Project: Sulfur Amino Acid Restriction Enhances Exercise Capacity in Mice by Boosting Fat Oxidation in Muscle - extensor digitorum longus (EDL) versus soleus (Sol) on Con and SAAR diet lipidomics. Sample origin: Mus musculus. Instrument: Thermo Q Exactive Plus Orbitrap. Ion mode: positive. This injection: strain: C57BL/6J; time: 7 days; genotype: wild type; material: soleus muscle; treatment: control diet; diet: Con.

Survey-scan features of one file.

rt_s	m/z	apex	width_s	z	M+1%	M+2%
934	918.738	6.4e5	11	-	-	-
934	729.649	6.2e5	19	-	-	-
934	501.322	5.6e5	10	-	-	-
934	436.268	4.9e5	44	-	-	-
934	818.566	4.4e5	14	1	58	-
934	742.718	3.7e5	6	-	-	-
934	990.795	3.1e5	10	-	-	-
934	888.646	2.9e5	7	1	71	-
934	512.300	2.7e5	19	-	-	-
934	700.606	2.5e5	32	-	-	-
936	939.768	1.5e6	13	1	43	-
936	599.503	9.1e5	7	1	38	-
936	667.612	7.1e5	39	-	-	-
936	665.594	6.4e5	29	-	-	-
936	648.519	5.6e5	6	-	-	-
936	655.469	4.6e5	6	-	-	-
936	943.715	4.0e5	17	-	-	-
936	846.620	2.7e5	13	-	-	-
936	335.257	2.6e5	11	-	-	-
937	840.646	2.4e6	13	1	54	16
937	790.653	1.1e6	8	1	57	-
937	532.439	9.8e5	7	-	-	-
937	865.650	9.6e5	17	1	35	-
937	598.504	7.1e5	14	-	-	-
937	515.412	6.5e5	8	-	-	-
937	742.574	4.8e5	8	-	-	-
937	784.584	4.1e5	15	-	-	-
937	817.562	3.8e5	19	-	-	-
937	805.592	3.4e5	8	-	-	-
937	628.602	2.8e5	7	-	-	-
939	796.562	2.5e6	18	-	-	-
939	772.583	2.3e6	13	1	54	14
939	313.273	1.5e6	15	1	22	-
939	589.479	1.3e6	8	1	28	-
939	567.498	7.3e5	11	1	50	-
939	751.209	6.6e5	7	1	66	-
939	760.627	5.8e5	10	-	-	-
939	775.668	5.5e5	7	-	-	-
939	789.531	5.3e5	18	1	69	-
939	762.529	4.4e5	14	-	-	-
939	798.570	4.1e5	18	-	-	-
939	842.565	4.0e5	7	-	-	-
940	663.996	2.9e6	13	1	44	-
940	874.651	8.8e5	14	1	49	-
940	812.658	7.3e5	7	-	-	-
940	770.649	7.1e5	7	-	-	-
940	802.676	6.8e5	6	-	-	-
940	836.592	6.7e5	18	-	-	-
940	825.682	6.7e5	11	-	-	-
940	805.572	6.1e5	17	-	-	-
940	681.044	5.8e5	6	-	-	-
940	701.409	5.3e5	18	-	-	-
940	663.655	5.2e5	8	-	-	-
940	765.249	4.2e5	8	-	-	-
940	311.103	4.1e5	10	-	-	-
940	761.500	3.9e5	7	-	-	-
940	438.378	3.6e5	8	-	-	-
940	661.822	3.3e5	10	1	42	-
941	772.619	2.7e6	11	1	57	-
941	664.006	2.7e6	10	1	47	-
941	792.603	2.4e6	18	1	50	17
941	707.604	2.3e6	10	1	43	-
941	800.536	1.2e6	15	-	-	-
941	387.134	1.1e6	10	-	-	-
941	738.522	6.7e5	17	1	56	-
941	751.219	5.8e5	10	1	76	-
941	806.619	5.7e5	15	-	-	-
941	819.693	4.8e5	7	-	-	-
941	893.696	4.5e5	8	-	-	-
941	748.542	3.9e5	10	-	-	-
941	648.427	3.7e5	10	-	-	-
943	774.635	2.8e6	11	1	59	14
943	662.910	2.8e6	13	1	48	12
943	808.563	2.5e6	17	1	60	20
943	555.323	1.9e6	10	1	43	-
943	307.109	1.8e6	11	-	-	-
943	499.260	1.7e6	13	1	39	-
943	778.552	1.7e6	15	1	54	-
943	794.546	1.5e6	17	1	61	-
943	443.197	1.4e6	11	1	35	-
943	363.171	1.2e6	11	1	40	-
943	790.572	1.1e6	13	1	60	-
943	749.536	8.9e5	19	-	-	-
943	496.232	8.6e5	11	1	40	-
943	694.493	7.9e5	18	1	51	-
943	790.552	7.8e5	19	1	72	-
943	608.372	4.8e5	13	-	-	-
943	553.309	4.8e5	6	-	-	-
943	667.446	4.6e5	11	-	-	-
943	786.520	4.1e5	14	-	-	-
943	794.584	3.7e5	19	-	-	-
944	704.557	2.2e6	10	1	54	-
944	622.540	7.7e5	10	-	-	-
944	611.384	7.4e5	10	1	51	-
944	749.903	6.9e5	11	1	48	-
944	850.609	5.4e5	17	1	56	-
944	763.898	4.8e5	13	1	65	-
944	665.093	4.7e5	7	-	-	-
944	739.572	4.3e5	11	-	-	-
944	818.583	3.8e5	17	-	-	-
944	679.572	3.3e5	8	3	123	-
944	864.625	3.3e5	14	-	-	-
945	549.487	2.8e6	17	1	47	-
945	822.577	1.9e6	18	1	58	22
945	801.533	6.5e5	17	-	-	-
945	633.400	5.2e5	13	-	-	-
945	921.727	4.6e5	8	-	-	-
945	735.522	4.1e5	14	-	-	-
947	797.566	1.3e6	18	-	-	-
947	850.674	7.8e5	17	-	-	-
947	664.994	7.2e5	11	-	-	-
947	837.597	5.3e5	14	-	-	-
947	846.598	4.2e5	8	-	-	-
947	775.515	3.1e5	17	-	-	-
948	620.596	1.0e6	11	1	48	-
948	638.607	7.5e5	11	1	47	-
948	787.515	5.8e5	12	-	-	-
948	812.940	4.8e5	10	-	-	-
948	822.597	3.8e5	11	-	-	-
948	386.341	2.7e5	11	-	-	-
948	807.623	2.6e5	7	-	-	-
950	804.568	1.1e6	17	-	-	-
950	892.692	5.9e5	19	-	-	-
950	814.419	5.9e5	8	-	-	-
950	523.435	4.2e5	8	-	-	-
951	923.694	3.8e5	12	-	-	-
951	454.367	3.0e5	7	-	-	-
952	822.640	2.3e6	14	1	56	-
952	311.257	2.2e6	11	1	22	-
952	667.612	1.4e6	31	-	-	-
952	696.576	9.3e5	8	1	45	-
952	282.278	7.3e5	17	-	-	-
952	702.319	3.6e5	12	-	-	-
952	294.315	3.2e5	8	-	-	-
952	684.639	2.8e5	21	-	-	-
954	918.738	1.8e6	15	1	63	26
954	704.627	1.2e6	70	-	-	-
954	384.325	1.1e6	50	1	31	-
954	589.555	8.4e5	10	1	36	-
954	310.310	6.5e5	10	-	-	-
954	718.645	5.4e5	10	-	-	-
954	969.736	4.2e5	21	-	-	-
954	787.604	4.0e5	45	-	-	-
954	637.623	3.9e5	15	1	47	-
954	587.548	3.2e5	12	-	-	-
954	648.519	3.0e5	7	-	-	-
954	811.604	2.7e5	11	-	-	-
954	797.667	2.7e5	10	-	-	-
955	964.780	2.6e6	17	1	65	29
955	828.648	1.7e6	10	1	55	19
955	674.534	1.5e6	15	1	47	-
955	866.662	8.7e5	17	1	65	-
955	963.904	6.0e5	222	-	-	-
955	844.644	5.1e5	11	1	50	-
955	572.524	4.0e5	10	-	-	-
955	949.788	3.5e5	15	-	-	-
955	610.058	3.1e5	8	-	-	-
955	580.566	3.1e5	6	-	-	-
955	794.649	2.6e5	21	-	-	-
955	480.308	2.4e5	6	-	-	-
957	944.753	2.8e6	17	1	64	-
957	638.571	1.9e6	7	1	39	-
957	934.733	1.5e6	29	-	-	-
957	631.469	1.0e6	8	1	42	-
957	710.592	8.9e5	26	-	-	-
957	652.671	7.0e5	11	1	42	-
957	940.780	5.9e5	12	1	64	-
957	629.474	4.2e5	10	1	57	-
957	639.494	3.7e5	7	-	-	-
957	822.679	3.7e5	12	-	-	-
957	666.686	3.5e5	10	-	-	-
957	706.596	3.3e5	21	-	-	-
957	949.709	3.3e5	18	-	-	-
957	736.607	3.1e5	21	-	-	-
957	662.535	2.5e5	14	-	-	-
958	692.617	2.2e6	8	1	51	10
958	802.738	1.3e6	12	-	-	-
958	848.653	1.1e6	7	1	52	-
958	908.717	5.7e5	19	-	-	-
958	666.600	5.6e5	11	-	-	-
958	263.236	5.0e5	12	-	-	-
958	651.566	4.5e5	8	-	-	-
958	493.497	3.7e5	19	-	-	-
958	708.576	3.0e5	15	-	-	-
958	664.671	2.7e5	7	-	-	-
959	838.628	1.0e6	10	1	54	-
959	801.725	8.2e5	8	-	-	-
959	480.513	7.8e5	8	1	34	-
959	694.560	7.7e5	14	1	56	-
959	748.584	5.2e5	10	-	-	-
959	689.510	4.6e5	10	1	55	-
959	680.617	4.5e5	10	-	-	-
959	964.908	4.3e5	157	-	-	-
959	890.707	3.5e5	26	-	-	-
959	698.534	2.9e5	8	-	-	-
961	756.589	2.1e6	17	1	47	10
961	839.698	1.4e6	11	1	54	-
961	722.592	1.0e6	13	-	-	-
961	677.468	6.0e5	10	1	56	-
961	507.440	5.0e5	8	-	-	-
961	836.610	3.6e5	25	-	-	-
961	812.659	3.2e5	14	-	-	-
962	766.653	2.9e6	10	1	56	15
962	598.540	1.5e6	11	1	43	-
962	833.708	6.9e5	11	1	57	-
962	604.602	4.8e5	10	-	-	-
962	711.595	4.5e5	33	-	-	-
962	622.612	4.0e5	11	1	64	-
962	874.669	3.6e5	11	-	-	-
962	734.737	3.2e5	12	1	66	-
962	780.633	2.8e5	15	-	-	-
962	939.689	2.6e5	26	-	-	-
964	824.654	1.5e6	12	1	55	-
964	935.737	9.9e5	29	-	-	-
964	515.337	4.8e5	19	1	36	-
964	990.796	4.2e5	19	1	65	-
964	933.721	2.7e5	50	-	-	-
965	264.268	1.9e6	14	1	20	-
965	920.754	1.1e6	28	1	59	-
965	640.622	1.1e6	11	1	49	-
965	762.623	1.0e6	12	1	55	-
965	630.618	8.5e5	12	1	48	-
965	657.485	6.9e5	11	1	51	-
965	852.691	4.1e5	11	1	59	-
965	479.319	4.1e5	60	-	-	-
965	665.510	4.1e5	10	-	-	-
965	967.799	3.4e5	24	-	-	-
965	848.636	3.4e5	11	1	63	-
965	891.710	2.5e5	13	-	-	-
965	919.878	2.5e5	8	-	-	-
966	649.659	2.7e6	11	1	46	10
966	718.633	2.2e6	12	1	46	13
966	960.749	2.1e6	26	1	50	-
966	664.586	1.8e6	11	-	-	-
966	429.372	1.4e6	25	1	29	-
966	648.628	7.0e5	11	1	62	-
966	706.633	6.6e5	14	1	56	-
966	612.519	4.0e5	11	-	-	-
966	637.069	3.7e5	7	-	-	-
966	501.429	3.4e5	7	-	-	-
966	563.503	3.1e5	14	-	-	-
966	656.493	3.0e5	10	-	-	-
966	445.367	2.7e5	26	-	-	-
966	564.497	2.5e5	6	-	-	-
966	986.884	2.4e5	67	-	-	-
966	864.691	2.4e5	29	-	-	-
968	823.664	1.1e6	13	-	-	-
968	702.647	6.4e5	14	-	-	-
968	677.582	5.5e5	10	1	50	44
968	732.612	5.0e5	22	-	-	-
968	720.612	5.0e5	17	-	-	-
968	830.604	4.4e5	11	1	75	-
968	523.435	4.1e5	8	-	-	-
968	678.566	4.0e5	13	1	61	-
969	774.600	2.2e6	13	1	53	-
969	720.576	4.8e5	11	1	58	-
969	748.607	4.1e5	21	-	-	-
970	939.848	1.7e6	13	1	70	25
970	947.910	1.3e6	11	1	69	19
970	683.655	1.1e6	111	-	-	-
970	664.695	9.6e5	10	1	48	-
970	947.773	6.4e5	33	-	-	-
970	910.734	5.8e5	42	-	-	-
970	866.707	4.0e5	22	1	68	-
970	917.726	3.6e5	25	-	-	-
970	744.679	3.5e5	77	-	-	-
970	736.764	3.3e5	21	-	-	-
970	259.169	3.2e5	10	-	-	-
970	831.693	3.0e5	10	-	-	-
970	652.623	2.8e5	6	-	-	-
970	737.768	2.7e5	8	-	-	-
970	647.669	2.6e5	7	-	-	-
970	663.638	2.5e5	46	-	-	-
970	413.265	2.4e5	39	-	-	-
972	686.571	1.9e6	11	1	47	10
972	552.571	4.6e5	10	1	41	-
972	754.655	2.9e5	47	-	-	-
972	760.692	2.6e5	31	-	-	-
972	672.576	2.6e5	8	-	-	-
972	742.619	2.4e5	11	-	-	-
973	836.657	1.8e6	11	1	55	-
973	714.686	7.2e5	13	1	51	-
973	730.680	6.8e5	100	1	61	-
973	838.678	5.1e5	21	-	-	-
973	840.691	3.9e5	33	1	69	-
973	968.738	3.5e5	14	-	-	-
973	728.702	2.4e5	14	-	-	-
975	594.581	1.8e6	10	1	40	-
975	806.605	1.6e6	14	1	56	-
975	700.550	1.2e6	15	1	46	-
975	782.606	7.2e5	18	1	57	-
975	727.682	6.2e5	13	1	52	-
975	916.723	5.8e5	24	-	-	-
975	520.472	5.8e5	10	-	-	-
975	698.254	5.6e5	8	1	49	-
975	744.590	5.0e5	10	-	-	-
975	785.731	4.9e5	82	-	-	-
975	691.610	3.9e5	11	-	-	-
975	818.733	3.8e5	22	-	-	-
975	864.645	3.2e5	33	-	-	-
975	830.696	2.8e5	10	-	-	-
976	808.663	2.6e6	10	1	51	-
976	770.749	1.5e6	13	1	60	18
976	569.513	1.3e6	11	1	39	-
976	742.718	1.0e6	13	1	56	-
976	668.617	9.7e5	20	-	-	-
976	768.733	9.0e5	11	1	50	-
976	576.571	7.5e5	10	1	43	-
976	836.696	5.7e5	8	1	69	-
976	624.628	4.8e5	10	-	-	-
977	591.495	2.3e6	11	1	34	-
977	655.482	1.7e6	8	1	47	-
977	638.535	1.4e6	11	1	39	-
977	800.616	1.3e6	11	1	45	18
977	866.663	1.0e6	11	1	61	-
977	788.639	9.6e5	14	1	57	-
977	598.939	6.7e5	166	-	-	-
977	614.572	5.7e5	6	-	-	-
977	742.588	4.4e5	8	1	56	-
977	890.661	4.1e5	15	1	52	-
977	524.540	2.9e5	38	-	-	-
977	589.519	2.6e5	8	-	-	-
977	753.763	2.4e5	15	-	-	-
979	669.333	1.7e6	85	1	31	-
979	892.722	1.2e6	25	1	62	-
979	984.749	6.2e5	49	1	60	-
979	650.644	4.9e5	10	-	-	-
979	691.485	2.8e5	8	-	-	-
980	834.678	2.8e6	8	1	52	-
980	698.592	1.5e6	11	-	-	-
980	593.467	1.1e6	8	1	44	-
980	756.634	9.9e5	13	1	44	58
980	641.302	7.0e5	85	-	-	-
980	776.653	6.7e5	11	1	55	-
980	892.678	6.2e5	10	1	55	-
980	831.710	5.1e5	7	-	-	-
980	386.341	5.0e5	13	-	-	-
980	965.863	4.9e5	17	1	71	-
980	774.316	4.5e5	79	-	-	-
980	932.718	4.4e5	47	-	-	-
980	667.527	3.0e5	7	-	-	-
982	936.749	1.6e6	42	1	64	-
982	804.703	1.4e6	10	1	27	-
982	738.623	1.3e6	13	1	47	-
982	486.394	7.1e5	8	-	-	-
982	942.738	6.0e5	28	1	63	-
982	846.728	3.4e5	39	-	-	-
982	941.704	3.3e5	20	1	58	-
982	790.703	3.2e5	68	1	57	-
983	780.670	1.9e6	11	1	49	-
983	640.587	1.9e6	7	1	39	-
983	746.628	8.6e5	10	1	49	-
983	578.586	8.5e5	10	1	40	-
983	682.634	7.6e5	7	1	44	-
983	743.676	7.2e5	70	-	-	-
983	507.513	5.7e5	17	-	-	-
983	633.484	4.8e5	8	-	-	-
983	877.731	4.0e5	33	-	-	-
983	912.750	3.5e5	20	1	66	-
983	858.682	2.9e5	24	-	-	-
983	668.582	2.9e5	8	-	-	-
983	653.582	2.6e5	6	-	-	-
984	694.633	1.9e6	10	1	60	-
984	824.696	1.6e6	10	1	64	16
984	681.505	7.1e5	13	1	53	-
984	704.580	5.1e5	13	1	50	-
984	823.684	4.7e5	21	-	-	-
984	735.436	4.3e5	11	-	-	-
984	827.635	2.8e5	10	-	-	-
986	696.613	1.5e6	13	1	47	-
986	654.566	1.3e6	8	1	42	-
986	709.615	1.1e6	21	-	-	-
986	802.668	7.5e5	10	1	45	-
986	650.571	7.2e5	13	1	47	-
986	682.597	6.3e5	13	-	-	-
986	490.388	4.2e5	84	-	-	-
987	631.490	1.8e6	10	1	38	-
987	620.596	1.3e6	11	1	44	-
987	696.577	8.3e5	14	1	51	-
987	537.535	8.1e5	141	-	-	-
987	776.638	6.8e5	15	1	45	-
987	521.456	5.5e5	8	-	-	-
987	353.268	4.9e5	15	-	-	-
987	667.561	4.7e5	8	-	-	-
987	602.586	4.5e5	8	-	-	-
987	549.487	3.4e5	10	-	-	-
987	251.164	3.3e5	110	-	-	-
989	596.597	5.6e5	10	-	-	-
989	564.498	5.4e5	13	-	-	-
989	814.960	2.8e5	7	-	-	-
990	648.629	1.8e6	10	1	44	-
990	664.550	1.8e6	14	1	41	-
990	666.638	1.3e6	11	1	56	-
990	832.700	7.5e5	15	-	-	-
990	729.649	7.1e5	226	-	-	-
990	521.528	6.2e5	22	-	-	-
990	808.621	6.2e5	14	-	-	-
990	782.649	5.3e5	14	1	49	-
990	667.661	3.9e5	114	-	-	-
990	642.544	3.9e5	10	-	-	-
